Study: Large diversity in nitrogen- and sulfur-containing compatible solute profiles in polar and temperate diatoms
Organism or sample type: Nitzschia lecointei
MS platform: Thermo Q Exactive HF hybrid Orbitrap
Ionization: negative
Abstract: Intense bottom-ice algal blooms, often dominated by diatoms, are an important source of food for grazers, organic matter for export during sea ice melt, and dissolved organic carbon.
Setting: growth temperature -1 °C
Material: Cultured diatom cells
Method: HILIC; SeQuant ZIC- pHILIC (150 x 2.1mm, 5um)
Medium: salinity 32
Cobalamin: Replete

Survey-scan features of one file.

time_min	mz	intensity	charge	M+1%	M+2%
20.05	60.869	5.5e5	-	-	-
20.05	207.953	7.8e4	-	-	-
20.07	96.056	2.2e5	-	-	-
20.07	138.030	1.9e5	-	-	-
20.07	176.046	1.0e5	-	-	-
20.08	61.017	2.8e5	-	-	-
20.08	198.956	9.4e4	-	-	-
20.11	89.013	3.0e5	-	-	-
20.11	135.944	1.9e5	-	-	-
20.13	166.054	1.4e5	-	-	-
20.14	192.972	1.3e5	-	-	-
20.16	213.074	1.9e5	-	-	-
20.18	157.051	7.1e5	-	-	-
20.18	159.067	7.0e5	-	-	-
20.18	133.051	6.2e5	-	-	-
20.18	146.035	3.7e5	-	-	-
20.18	147.067	3.6e5	-	-	-
20.18	140.046	2.9e5	-	-	-
20.18	61.027	2.8e5	-	-	-
20.18	150.030	2.4e5	-	-	-
20.18	228.089	2.2e5	-	-	-
20.18	199.062	2.0e5	-	-	-
20.18	205.073	1.9e5	-	-	-
20.18	191.093	1.7e5	-	-	-
20.18	110.024	1.4e5	-	-	-
20.18	203.094	1.4e5	-	-	-
20.18	164.082	1.4e5	-	-	-
20.18	73.028	1.3e5	-	-	-
20.18	204.089	1.1e5	-	-	-
20.18	88.003	9.8e4	-	-	-
20.18	99.008	8.9e4	-	-	-
20.19	98.024	7.1e5	-	-	-
20.19	66.009	6.7e5	-	-	-
20.19	123.055	6.5e5	-	-	-
20.19	95.024	6.3e5	-	-	-
20.19	60.967	6.1e5	-	-	-
20.19	65.997	5.9e5	-	-	-
20.19	150.066	5.8e5	-	-	-
20.19	121.040	5.5e5	-	-	-
20.19	110.035	5.3e5	-	-	-
20.19	124.051	4.9e5	-	-	-
20.19	111.055	4.9e5	-	-	-
20.19	125.035	4.1e5	-	-	-
20.19	189.078	4.1e5	-	-	-
20.19	108.019	4.1e5	-	-	-
20.19	97.040	3.7e5	-	-	-
20.19	99.019	3.4e5	-	-	-
20.19	152.046	3.0e5	-	-	-
20.19	191.057	2.2e5	-	-	-
20.19	72.008	2.0e5	-	-	-
20.19	166.061	1.9e5	-	-	-
20.19	127.050	1.8e5	-	-	-
20.19	100.039	1.5e5	-	-	-
20.19	100.003	1.3e5	-	-	-
20.19	94.992	1.2e5	-	-	-
20.19	265.910	9.1e4	-	-	-
20.21	138.030	2.3e5	-	-	-
20.21	69.008	2.0e5	-	-	-
20.21	76.987	1.9e5	-	-	-
20.21	200.094	1.8e5	-	-	-
20.21	179.057	1.7e5	-	-	-
20.21	200.058	1.5e5	-	-	-
20.21	184.062	1.5e5	-	-	-
20.21	98.035	1.4e5	-	-	-
20.21	246.930	8.8e4	-	-	-
20.22	112.998	1.3e5	-	-	-
20.22	280.906	1.1e5	-	-	-
20.25	151.051	1.5e5	-	-	-
20.27	60.869	7.0e5	-	-	-
20.27	171.067	6.5e5	-	-	-
20.27	135.055	2.8e5	-	-	-
20.27	198.078	2.6e5	-	-	-
20.27	113.035	2.6e5	-	-	-
20.27	190.073	2.4e5	-	-	-
20.27	72.992	1.7e5	-	-	-
20.27	165.077	1.6e5	-	-	-
20.27	188.057	1.4e5	-	-	-
20.27	222.915	9.5e4	-	-	-
20.28	141.001	1.1e5	-	-	-
20.28	191.975	1.1e5	-	-	-
20.28	230.967	1.0e5	-	-	-
20.30	227.468	2.2e5	-	-	-
20.32	165.019	1.4e5	-	-	-
20.35	91.021	1.4e5	-	-	-
20.35	174.940	9.6e4	-	-	-
20.36	75.993	3.3e5	-	-	-
20.36	61.004	2.6e5	-	-	-
20.36	61.008	1.4e5	-	-	-
20.43	189.078	3.7e5	-	-	-
20.43	201.078	2.0e5	-	-	-
20.43	210.078	1.3e5	-	-	-
20.43	114.935	1.3e5	-	-	-
20.44	61.027	3.3e5	-	-	-
20.46	124.051	5.6e5	-	-	-
20.46	84.019	1.8e5	-	-	-
20.46	200.094	1.0e5	-	-	-
20.47	61.017	4.8e5	-	-	-
20.49	128.034	1.4e5	-	-	-
20.49	119.060	1.0e5	-	-	-
20.50	60.869	6.6e5	-	-	-
20.50	141.030	9.1e4	-	-	-
20.52	90.009	6.1e5	-	-	-
20.52	107.043	5.9e5	-	-	-
20.52	93.008	5.0e5	-	-	-
20.52	119.024	4.3e5	-	-	-
20.52	140.965	3.6e5	-	-	-
20.52	146.035	3.3e5	-	-	-
20.52	164.046	3.1e5	-	-	-
20.52	89.013	2.7e5	-	-	-
20.52	110.024	2.2e5	-	-	-
20.52	164.082	1.8e5	-	-	-
20.52	161.082	1.8e5	-	-	-
20.52	204.089	1.1e5	-	-	-
20.53	161.046	3.6e5	-	-	-
20.53	96.056	2.6e5	-	-	-
20.53	84.008	1.6e5	-	-	-
20.53	225.089	1.4e5	-	-	-
20.53	256.947	1.2e5	-	-	-
20.55	61.010	1.6e5	-	-	-
20.55	88.003	1.4e5	-	-	-
20.55	165.018	1.3e5	-	-	-
20.57	159.067	7.0e5	-	-	-
20.57	121.040	6.9e5	-	-	-
20.57	123.055	6.6e5	-	-	-
20.57	162.066	5.8e5	-	-	-
20.57	149.046	5.6e5	-	-	-
20.57	99.019	5.5e5	-	-	-
20.57	97.040	5.0e5	-	-	-
20.57	111.019	4.8e5	-	-	-
20.57	69.008	4.7e5	-	-	-
20.57	187.062	4.5e5	-	-	-
20.57	202.073	4.2e5	-	-	-
20.57	113.035	4.2e5	-	-	-
20.57	152.046	4.1e5	-	-	-
20.57	116.024	4.1e5	-	-	-
20.57	137.035	4.1e5	-	-	-
20.57	67.029	3.9e5	-	-	-
20.57	166.061	3.7e5	-	-	-
20.57	190.073	3.5e5	-	-	-
20.57	140.046	3.1e5	-	-	-
20.57	134.071	2.7e5	-	-	-
20.57	191.057	2.6e5	-	-	-
20.57	179.057	2.6e5	-	-	-
20.57	178.062	2.5e5	-	-	-
20.57	193.073	2.3e5	-	-	-
20.57	117.019	2.0e5	-	-	-
20.57	165.078	1.9e5	-	-	-
20.57	72.992	1.9e5	-	-	-
20.57	112.039	1.8e5	-	-	-
20.57	133.059	1.8e5	-	-	-
20.57	210.078	1.7e5	-	-	-
20.57	100.003	1.7e5	-	-	-
20.57	174.067	1.5e5	-	-	-
20.57	112.998	1.5e5	-	-	-
20.57	205.073	1.4e5	-	-	-
20.57	203.093	1.3e5	-	-	-
20.57	214.933	9.9e4	-	-	-
20.60	115.039	1.8e5	-	-	-
20.60	176.932	1.2e5	-	-	-
20.61	246.930	1.2e5	-	-	-
20.63	203.929	1.1e5	-	-	-
20.64	60.979	2.9e5	-	-	-
20.64	114.935	1.1e5	-	-	-
20.69	60.979	4.8e5	-	-	-
20.69	61.004	4.8e5	-	-	-
20.69	60.967	4.2e5	-	-	-
20.71	91.021	1.5e5	-	-	-
20.71	157.011	1.1e5	-	-	-
20.72	67.029	1.9e5	-	-	-
20.72	94.992	1.2e5	-	-	-
20.72	110.024	1.1e5	-	-	-
20.72	160.062	1.0e5	-	-	-
20.74	174.067	2.3e5	-	-	-
20.74	119.060	1.7e5	-	-	-
20.74	112.039	1.5e5	-	-	-
20.74	151.062	1.1e5	-	-	-
20.74	135.030	1.1e5	-	-	-
20.74	222.915	1.1e5	-	-	-
20.74	151.050	1.0e5	-	-	-
20.74	159.030	9.7e4	-	-	-
20.74	101.060	9.7e4	-	-	-
20.75	60.967	5.3e5	-	-	-
20.75	60.957	2.8e5	-	-	-
20.75	191.057	1.7e5	-	-	-
20.75	256.947	1.4e5	-	-	-
20.77	120.019	1.9e5	-	-	-
20.77	134.071	1.9e5	-	-	-
20.77	210.078	1.4e5	-	-	-
20.77	188.057	1.4e5	-	-	-
20.77	205.073	1.2e5	-	-	-
20.77	176.046	1.0e5	-	-	-
20.78	148.961	5.1e5	-	-	-
20.78	141.000	1.0e5	-	-	-
20.80	115.075	1.6e5	-	-	-
20.80	89.023	1.3e5	-	-	-
20.80	166.054	1.2e5	-	-	-
20.80	117.019	9.5e4	-	-	-
20.82	172.976	3.2e5	-	-	-
20.82	61.036	3.0e5	-	-	-
20.82	146.071	2.7e5	-	-	-
